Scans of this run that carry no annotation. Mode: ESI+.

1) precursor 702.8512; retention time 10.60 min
81.031; I=56
117.090; I=54
215.144; I=47
267.172; I=52
365.132; I=100
389.252; I=52
438.289; I=54
447.292; I=50
679.461; I=69
699.464; I=65

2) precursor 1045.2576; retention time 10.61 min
87.044; I=53
117.090; I=26
680.479; I=29
737.512; I=36
795.535; I=37
796.538; I=37
911.628; I=27
1027.705; I=29
1042.794; I=36
1045.248; I=100

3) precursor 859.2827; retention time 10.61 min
87.045; I=32
101.099; I=46
331.198; I=29
409.288; I=29
583.396; I=30
612.407; I=40
612.926; I=35
802.875; I=35
855.573; I=37
859.274; I=100

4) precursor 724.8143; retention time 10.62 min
87.043; I=20
685.435; I=98
686.437; I=36
706.150; I=23
706.481; I=27
706.813; I=13
707.145; I=12
721.501; I=12
723.162; I=26
724.812; I=100

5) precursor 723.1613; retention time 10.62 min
87.042; I=18
200.121; I=10
203.126; I=17
379.255; I=12
640.428; I=11
685.432; I=100
686.441; I=49
719.565; I=10
720.489; I=15
721.501; I=27

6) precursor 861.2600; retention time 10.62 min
117.089; I=10
796.545; I=6
802.881; I=9
803.547; I=7
853.573; I=6
858.584; I=8
859.279; I=16
859.327; I=8
859.602; I=27
861.258; I=100

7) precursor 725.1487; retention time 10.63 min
87.043; I=11
337.103; I=11
685.433; I=71
686.445; I=32
706.147; I=21
706.478; I=18
706.808; I=13
723.168; I=23
723.505; I=38
725.150; I=100

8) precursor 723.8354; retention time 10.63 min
87.043; I=12
115.075; I=10
117.093; I=10
685.435; I=100
686.438; I=29
706.148; I=10
706.478; I=12
720.982; I=13
721.510; I=18
723.828; I=21

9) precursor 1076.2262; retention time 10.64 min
87.045; I=20
1047.735; I=9
1048.225; I=14
1052.632; I=8
1052.727; I=8
1053.156; I=9
1073.261; I=18
1073.750; I=33
1074.246; I=20
1076.226; I=100

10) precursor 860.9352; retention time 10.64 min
117.091; I=17
438.287; I=9
447.283; I=8
554.366; I=9
737.499; I=10
803.220; I=10
853.590; I=8
858.085; I=9
859.273; I=18
860.924; I=100

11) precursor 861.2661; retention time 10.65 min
117.092; I=5
186.119; I=6
438.288; I=7
670.457; I=5
803.232; I=6
853.586; I=5
859.271; I=10
859.532; I=6
859.600; I=14
861.258; I=100

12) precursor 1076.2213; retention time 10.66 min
907.633; I=4
958.015; I=5
1000.700; I=4
1048.235; I=10
1053.699; I=7
1073.241; I=30
1073.750; I=38
1074.199; I=4
1074.256; I=19
1076.224; I=100

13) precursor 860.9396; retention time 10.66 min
117.091; I=9
380.244; I=8
583.378; I=7
737.489; I=7
803.214; I=8
853.595; I=7
854.586; I=8
857.961; I=5
859.266; I=20
860.927; I=100

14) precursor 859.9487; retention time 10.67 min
87.045; I=52
157.121; I=50
175.131; I=51
467.317; I=54
505.334; I=53
525.862; I=52
583.392; I=64
803.219; I=71
857.957; I=100
859.945; I=81

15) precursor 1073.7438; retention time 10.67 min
87.044; I=74
337.107; I=21
496.275; I=21
621.413; I=23
1047.716; I=27
1052.721; I=21
1053.217; I=46
1071.290; I=24
1071.803; I=31
1073.748; I=100

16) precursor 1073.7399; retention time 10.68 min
87.047; I=66
145.085; I=31
200.119; I=32
203.130; I=46
233.172; I=32
240.105; I=32
1052.716; I=100
1053.230; I=50
1071.799; I=34
1073.752; I=85

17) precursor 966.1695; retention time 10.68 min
87.043; I=46
226.948; I=30
365.140; I=39
861.266; I=32
931.642; I=29
943.159; I=38
962.163; I=49
963.182; I=44
963.683; I=100
964.204; I=34

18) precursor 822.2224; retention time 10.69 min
81.030; I=13
87.044; I=20
115.075; I=11
175.134; I=10
787.529; I=9
803.219; I=13
819.902; I=20
820.231; I=70
820.565; I=46
822.218; I=100

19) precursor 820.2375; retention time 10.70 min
87.044; I=47
706.482; I=25
724.800; I=27
803.217; I=39
816.054; I=93
816.559; I=86
817.576; I=27
818.242; I=30
818.574; I=45
820.226; I=100

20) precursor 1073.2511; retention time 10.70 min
200.121; I=44
337.101; I=40
573.360; I=32
619.394; I=28
765.489; I=28
1052.727; I=41
1053.219; I=33
1053.732; I=42
1071.241; I=47
1073.236; I=100

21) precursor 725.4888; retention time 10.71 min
87.044; I=13
117.093; I=4
200.120; I=6
685.436; I=29
686.441; I=19
706.151; I=5
723.162; I=17
723.498; I=17
723.833; I=16
725.489; I=100

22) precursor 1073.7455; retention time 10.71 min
87.045; I=73
117.095; I=23
203.126; I=25
982.083; I=19
989.163; I=21
1023.710; I=17
1053.201; I=32
1053.748; I=48
1054.195; I=17
1073.742; I=100

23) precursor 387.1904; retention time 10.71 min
107.966; I=5
117.958; I=5
243.071; I=6
283.144; I=4
299.142; I=4
318.205; I=5
341.193; I=6
343.206; I=3
385.253; I=31
387.195; I=100

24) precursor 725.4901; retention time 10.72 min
81.031; I=7
87.045; I=9
229.138; I=4
685.434; I=32
686.440; I=12
706.481; I=6
723.160; I=19
723.493; I=22
723.835; I=14
725.492; I=100

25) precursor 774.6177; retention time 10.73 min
226.952; I=13
247.262; I=11
365.142; I=12
412.253; I=10
706.559; I=12
706.629; I=100
707.630; I=67
708.644; I=13
770.619; I=21
771.617; I=10

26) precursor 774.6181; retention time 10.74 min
273.179; I=14
337.110; I=16
463.326; I=13
467.315; I=15
706.637; I=100
707.625; I=46
708.648; I=14
771.021; I=21
771.513; I=26
774.623; I=14

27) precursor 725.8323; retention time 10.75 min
87.045; I=6
117.090; I=5
685.436; I=15
686.437; I=11
722.506; I=4
723.154; I=7
723.495; I=16
723.832; I=14
724.177; I=15
725.830; I=100

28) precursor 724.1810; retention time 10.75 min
87.044; I=46
117.089; I=23
203.124; I=21
313.197; I=18
496.332; I=18
685.434; I=100
686.438; I=66
706.144; I=17
721.503; I=24
724.177; I=42

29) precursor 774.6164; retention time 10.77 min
311.838; I=9
706.630; I=100
707.634; I=55
708.610; I=14
708.659; I=13
725.489; I=14
725.811; I=15
759.855; I=10
771.010; I=13
771.512; I=27

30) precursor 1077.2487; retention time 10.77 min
87.049; I=9
1053.206; I=7
1053.704; I=8
1073.232; I=8
1073.750; I=26
1074.254; I=10
1074.771; I=14
1075.280; I=8
1075.726; I=100
1077.242; I=86

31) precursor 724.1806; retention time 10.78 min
87.044; I=32
117.091; I=40
175.132; I=29
621.419; I=36
685.433; I=100
686.437; I=53
718.514; I=19
721.498; I=37
721.842; I=19
724.181; I=70

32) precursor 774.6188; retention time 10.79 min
117.090; I=10
226.950; I=11
706.632; I=100
707.544; I=11
707.637; I=56
707.805; I=11
708.615; I=10
725.498; I=20
725.844; I=17
726.160; I=13

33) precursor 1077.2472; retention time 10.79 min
117.096; I=7
226.953; I=7
1053.731; I=7
1073.255; I=9
1073.758; I=8
1074.246; I=7
1074.403; I=7
1074.768; I=10
1075.724; I=79
1077.246; I=100

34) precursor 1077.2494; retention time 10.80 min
99.081; I=5
795.554; I=7
1052.721; I=5
1073.247; I=19
1073.746; I=12
1074.256; I=11
1074.775; I=15
1075.273; I=10
1075.726; I=54
1077.251; I=100

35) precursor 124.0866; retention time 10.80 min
106.067; I=2
124.087; I=100

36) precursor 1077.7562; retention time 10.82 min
117.090; I=12
175.132; I=10
1073.740; I=14
1074.254; I=13
1074.781; I=28
1075.273; I=20
1075.578; I=8
1075.726; I=68
1076.224; I=54
1077.743; I=100

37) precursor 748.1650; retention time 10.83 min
725.506; I=55
725.831; I=100
726.164; I=40
726.502; I=26
726.851; I=22
744.491; I=77
744.835; I=49
745.172; I=24
745.508; I=21
746.155; I=21

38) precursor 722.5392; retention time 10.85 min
87.045; I=88
117.091; I=76
175.133; I=77
186.129; I=70
438.285; I=90
467.307; I=74
554.362; I=58
621.416; I=78
679.457; I=79
685.436; I=100

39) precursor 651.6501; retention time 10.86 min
337.105; I=100
338.108; I=19
648.446; I=11

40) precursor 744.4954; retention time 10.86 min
81.029; I=11
87.045; I=31
725.495; I=47
725.829; I=28
726.167; I=25
726.527; I=9
741.981; I=18
742.525; I=29
742.838; I=17
744.499; I=100

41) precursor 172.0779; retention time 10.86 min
130.061; I=100
131.062; I=7

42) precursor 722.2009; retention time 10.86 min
117.091; I=98
186.123; I=99
244.163; I=75
247.831; I=62
306.206; I=59
447.290; I=57
467.307; I=66
505.345; I=55
679.452; I=100
685.440; I=100

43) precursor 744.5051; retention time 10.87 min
87.045; I=13
90.976; I=12
725.498; I=53
725.826; I=48
726.514; I=12
726.831; I=13
742.499; I=20
742.532; I=20
742.847; I=39
744.496; I=100

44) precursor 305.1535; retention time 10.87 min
78.968; I=54
91.055; I=52
170.993; I=61
184.063; I=52
212.238; I=100
302.162; I=76
302.927; I=48
303.105; I=46
303.145; I=91
303.181; I=46

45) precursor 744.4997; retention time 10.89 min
87.043; I=27
229.140; I=12
401.230; I=12
725.500; I=38
725.836; I=36
726.163; I=33
741.471; I=11
742.501; I=24
742.842; I=16
744.504; I=100

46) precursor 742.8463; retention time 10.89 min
81.031; I=36
145.085; I=46
229.152; I=29
338.102; I=32
725.501; I=100
738.748; I=41
739.269; I=62
740.510; I=32
740.701; I=31
742.854; I=99

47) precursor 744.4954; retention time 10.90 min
87.043; I=13
229.145; I=7
233.179; I=6
295.860; I=11
725.500; I=22
725.835; I=24
726.175; I=13
742.511; I=17
742.849; I=18
744.500; I=100

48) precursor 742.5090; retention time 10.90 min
87.045; I=92
203.129; I=33
607.290; I=32
707.461; I=36
725.854; I=44
739.011; I=59
739.266; I=53
739.484; I=44
740.508; I=31
742.515; I=100

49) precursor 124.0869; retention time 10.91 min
97.078; I=2
124.087; I=100

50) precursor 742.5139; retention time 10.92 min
81.030; I=25
87.044; I=71
145.091; I=45
306.209; I=23
738.747; I=28
739.011; I=34
740.491; I=24
740.564; I=27
740.819; I=28
742.511; I=100

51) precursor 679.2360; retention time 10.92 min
337.104; I=52
338.108; I=9
365.134; I=100
366.139; I=22
677.408; I=17

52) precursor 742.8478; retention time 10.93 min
87.043; I=37
203.128; I=25
261.168; I=21
316.211; I=26
337.112; I=24
725.509; I=25
725.844; I=28
739.509; I=34
740.168; I=26
742.853; I=100

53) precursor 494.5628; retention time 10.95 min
153.069; I=1
158.967; I=2
226.952; I=1
243.288; I=1
335.286; I=1
359.227; I=1
478.454; I=1
487.351; I=1
492.298; I=1
494.566; I=100

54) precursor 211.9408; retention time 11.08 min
84.960; I=8
105.035; I=13
127.975; I=7
170.918; I=21
170.958; I=15
188.924; I=33
190.069; I=8
195.042; I=10
197.011; I=11
211.943; I=100

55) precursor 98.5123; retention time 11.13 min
87.006; I=100
88.004; I=12
90.946; I=33
96.009; I=82
97.009; I=30

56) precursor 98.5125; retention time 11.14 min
87.005; I=100
87.889; I=6
88.004; I=10
90.947; I=15
95.010; I=9
96.010; I=71
97.010; I=29

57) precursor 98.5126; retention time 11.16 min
78.030; I=7
87.004; I=100
87.978; I=5
88.005; I=11
88.953; I=4
90.947; I=21
96.010; I=80
97.009; I=20

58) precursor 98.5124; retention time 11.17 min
77.998; I=6
86.006; I=6
87.005; I=100
90.949; I=14
96.010; I=69
97.012; I=15

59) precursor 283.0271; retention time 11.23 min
160.938; I=29
178.953; I=15
188.927; I=36
211.942; I=35
212.939; I=30
216.859; I=13
240.906; I=18
247.905; I=16
258.917; I=100
283.026; I=16

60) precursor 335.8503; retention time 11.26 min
98.985; I=11
250.882; I=38
268.896; I=12
287.869; I=8
288.884; I=11
294.822; I=9
312.837; I=38
328.850; I=13
330.847; I=100
335.855; I=28

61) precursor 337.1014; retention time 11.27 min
98.984; I=5
250.881; I=3
301.377; I=2
312.834; I=5
314.872; I=2
318.871; I=2
329.844; I=2
330.846; I=21
334.847; I=2
337.105; I=100

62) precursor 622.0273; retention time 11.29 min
185.949; I=9
233.076; I=8
239.249; I=8
289.943; I=8
453.998; I=8
495.993; I=8
540.011; I=10
580.441; I=8
589.091; I=9
622.028; I=100

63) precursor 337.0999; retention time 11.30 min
232.872; I=2
268.890; I=2
291.889; I=1
306.858; I=1
311.057; I=2
312.834; I=3
321.003; I=1
330.849; I=12
331.859; I=1
337.105; I=100

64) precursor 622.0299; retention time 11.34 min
245.940; I=8
334.934; I=8
393.966; I=9
414.027; I=9
462.875; I=8
475.990; I=11
520.469; I=10
540.003; I=9
550.713; I=9
622.029; I=100

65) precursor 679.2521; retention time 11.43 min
337.104; I=51
365.024; I=11
365.132; I=100
472.701; I=8
541.192; I=9
578.087; I=9
591.704; I=9
594.250; I=8
596.712; I=13
613.164; I=12

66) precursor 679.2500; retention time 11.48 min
116.995; I=9
337.102; I=58
365.083; I=12
365.136; I=100
366.144; I=10
367.151; I=9
396.850; I=11
579.839; I=11
620.666; I=8
648.149; I=11

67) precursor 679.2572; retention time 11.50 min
337.103; I=37
338.121; I=10
365.138; I=100
366.144; I=17
405.007; I=8
482.973; I=12
581.782; I=9
588.734; I=9
603.034; I=9
635.906; I=9

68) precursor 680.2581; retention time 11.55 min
105.035; I=12
306.838; I=7
337.105; I=31
338.112; I=13
365.073; I=7
365.134; I=100
366.134; I=12
425.908; I=6
464.223; I=7
666.948; I=7

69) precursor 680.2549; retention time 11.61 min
133.072; I=6
141.052; I=5
337.101; I=51
338.110; I=10
365.139; I=100
366.143; I=29
367.137; I=7
414.733; I=7
605.679; I=7
638.756; I=5

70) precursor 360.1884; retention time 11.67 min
105.033; I=22
163.076; I=100
164.079; I=13
278.838; I=7
285.891; I=10
297.359; I=8
327.359; I=7
332.889; I=8
342.854; I=7
358.063; I=7

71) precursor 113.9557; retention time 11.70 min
90.948; I=100
100.944; I=19
108.959; I=23
110.956; I=5

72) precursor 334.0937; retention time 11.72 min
149.060; I=100
150.063; I=11

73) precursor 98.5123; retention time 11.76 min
87.006; I=100
88.004; I=42
88.025; I=33
96.009; I=84
97.006; I=31

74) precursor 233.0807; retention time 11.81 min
105.032; I=11
170.918; I=4
188.928; I=8
189.929; I=4
197.011; I=8
203.114; I=5
209.064; I=9
211.936; I=6
215.025; I=13
233.080; I=100

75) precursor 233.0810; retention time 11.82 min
83.984; I=7
105.032; I=7
160.997; I=9
163.080; I=8
197.009; I=7
209.064; I=18
210.936; I=12
215.031; I=7
218.060; I=8
233.079; I=100

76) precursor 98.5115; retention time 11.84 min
87.005; I=100
96.008; I=41

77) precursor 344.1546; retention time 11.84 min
105.034; I=38
163.076; I=100
164.080; I=12

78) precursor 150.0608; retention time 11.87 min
77.039; I=28
88.008; I=12
105.034; I=100
106.038; I=14
127.049; I=18
131.931; I=15
150.063; I=81

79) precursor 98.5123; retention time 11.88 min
87.005; I=100
96.010; I=89
97.007; I=11

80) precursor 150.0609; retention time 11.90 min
95.053; I=7
105.034; I=100
106.037; I=15
118.986; I=6
122.022; I=8
131.949; I=8
131.999; I=7
138.046; I=8
141.947; I=5
150.064; I=69

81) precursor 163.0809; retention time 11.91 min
84.962; I=10
105.032; I=100
113.957; I=10
120.080; I=14
123.947; I=13
139.984; I=21
152.898; I=13

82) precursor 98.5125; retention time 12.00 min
86.977; I=41
87.005; I=100
90.948; I=35
96.009; I=96

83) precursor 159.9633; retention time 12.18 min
90.948; I=27
97.971; I=32
113.964; I=100
115.980; I=54
117.960; I=25
128.951; I=23
131.973; I=75
136.956; I=27
141.961; I=67
153.955; I=54

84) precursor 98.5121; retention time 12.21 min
87.004; I=36
96.009; I=100

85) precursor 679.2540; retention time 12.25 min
337.106; I=37
338.115; I=8
339.111; I=9
363.745; I=5
365.139; I=100
366.137; I=25
429.854; I=7
443.264; I=6
510.705; I=5
591.342; I=6

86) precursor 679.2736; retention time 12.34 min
337.104; I=100
338.109; I=36
346.826; I=5
365.079; I=9
365.141; I=86
366.138; I=28
367.139; I=16
535.965; I=7
536.199; I=5
659.750; I=5

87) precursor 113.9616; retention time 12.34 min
88.934; I=8
90.948; I=100
95.053; I=6
95.085; I=8
100.942; I=18
108.958; I=40
113.964; I=89

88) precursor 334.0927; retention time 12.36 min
105.033; I=6
149.060; I=100
150.064; I=18
151.068; I=4

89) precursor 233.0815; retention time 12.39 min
105.034; I=14
136.004; I=4
179.003; I=5
186.969; I=4
197.011; I=4
201.908; I=4
209.067; I=13
215.022; I=4
228.958; I=4
233.078; I=100

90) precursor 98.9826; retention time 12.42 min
87.005; I=52
88.006; I=5
88.024; I=3
95.012; I=5
96.009; I=44
97.090; I=5
98.984; I=100

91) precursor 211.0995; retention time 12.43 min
77.039; I=10
99.035; I=9
105.037; I=20
125.981; I=9
149.038; I=7
149.059; I=100
150.054; I=8
184.015; I=10
186.966; I=9
208.935; I=10

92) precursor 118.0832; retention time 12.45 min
77.006; I=11
85.947; I=6
94.946; I=12
96.011; I=8
100.014; I=7
118.086; I=100

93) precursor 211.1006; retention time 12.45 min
77.039; I=8
84.963; I=8
105.033; I=48
149.061; I=100
152.906; I=8
162.009; I=16
168.065; I=8
176.979; I=8
186.962; I=11
188.913; I=9

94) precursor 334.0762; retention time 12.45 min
105.033; I=11
149.060; I=100
150.062; I=22

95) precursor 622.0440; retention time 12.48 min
105.036; I=61
206.975; I=65
269.932; I=73
274.927; I=73
337.103; I=100
370.105; I=73
433.981; I=61
540.008; I=75
569.223; I=63
599.113; I=65

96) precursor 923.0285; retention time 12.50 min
245.939; I=14
247.932; I=28
317.940; I=12
319.932; I=15
321.929; I=17
451.956; I=11
565.962; I=35
675.982; I=13
677.979; I=100
789.988; I=86

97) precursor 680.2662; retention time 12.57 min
191.069; I=7
287.945; I=5
337.105; I=82
338.106; I=15
365.044; I=8
365.135; I=100
366.141; I=33
367.154; I=6
368.143; I=7
559.295; I=6

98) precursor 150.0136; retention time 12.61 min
80.989; I=8
105.032; I=100
106.036; I=18
110.011; I=9
112.072; I=8
132.000; I=5
139.987; I=6
140.951; I=7
150.016; I=16

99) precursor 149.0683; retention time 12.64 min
78.997; I=5
105.000; I=7
105.035; I=100
106.039; I=6
131.013; I=5
131.967; I=4
132.101; I=5

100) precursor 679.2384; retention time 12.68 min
337.105; I=45
338.109; I=11
365.135; I=100
366.135; I=31
390.845; I=4
615.339; I=4
666.174; I=4

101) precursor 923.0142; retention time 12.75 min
229.927; I=11
247.934; I=20
321.925; I=14
341.940; I=12
433.934; I=11
545.954; I=10
565.965; I=25
677.979; I=33
789.987; I=57
923.015; I=100

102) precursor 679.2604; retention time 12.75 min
105.034; I=13
149.058; I=7
309.912; I=5
334.105; I=7
337.105; I=63
338.106; I=7
365.138; I=100
366.136; I=17
541.009; I=6
677.659; I=6

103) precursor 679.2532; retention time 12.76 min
336.178; I=4
337.101; I=51
338.114; I=13
365.138; I=100
365.226; I=4
366.141; I=22
498.342; I=6

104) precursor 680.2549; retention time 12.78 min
337.104; I=33
338.110; I=9
365.134; I=100
366.142; I=24
488.950; I=4
623.159; I=4

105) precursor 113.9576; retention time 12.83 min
75.872; I=5
87.041; I=6
89.939; I=5
90.948; I=100
100.943; I=13
108.956; I=6

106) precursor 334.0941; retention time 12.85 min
105.035; I=7
149.060; I=100
150.064; I=21

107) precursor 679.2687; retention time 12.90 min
337.027; I=5
337.104; I=47
338.080; I=5
338.102; I=8
365.136; I=100
366.137; I=31
367.149; I=8
373.057; I=5
559.247; I=5

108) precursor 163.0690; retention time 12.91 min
91.052; I=15
105.033; I=100
109.914; I=14
147.030; I=13

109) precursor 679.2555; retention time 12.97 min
337.106; I=37
338.109; I=7
365.067; I=4
365.136; I=100
366.137; I=38
517.041; I=4
524.940; I=4
578.011; I=4
613.162; I=5

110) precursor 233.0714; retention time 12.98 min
98.979; I=21
105.033; I=100
123.941; I=21
179.104; I=23
188.922; I=24
197.013; I=21
211.769; I=21
214.912; I=30
215.028; I=66
221.072; I=26

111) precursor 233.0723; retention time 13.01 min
105.044; I=29
131.975; I=24
163.073; I=26
175.919; I=27
190.984; I=27
197.013; I=100
201.932; I=33
211.942; I=30
215.024; I=42
218.072; I=80

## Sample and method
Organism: Homo sapiens
Acquired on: maXis
Material: feces
Data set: Danone fermentation study
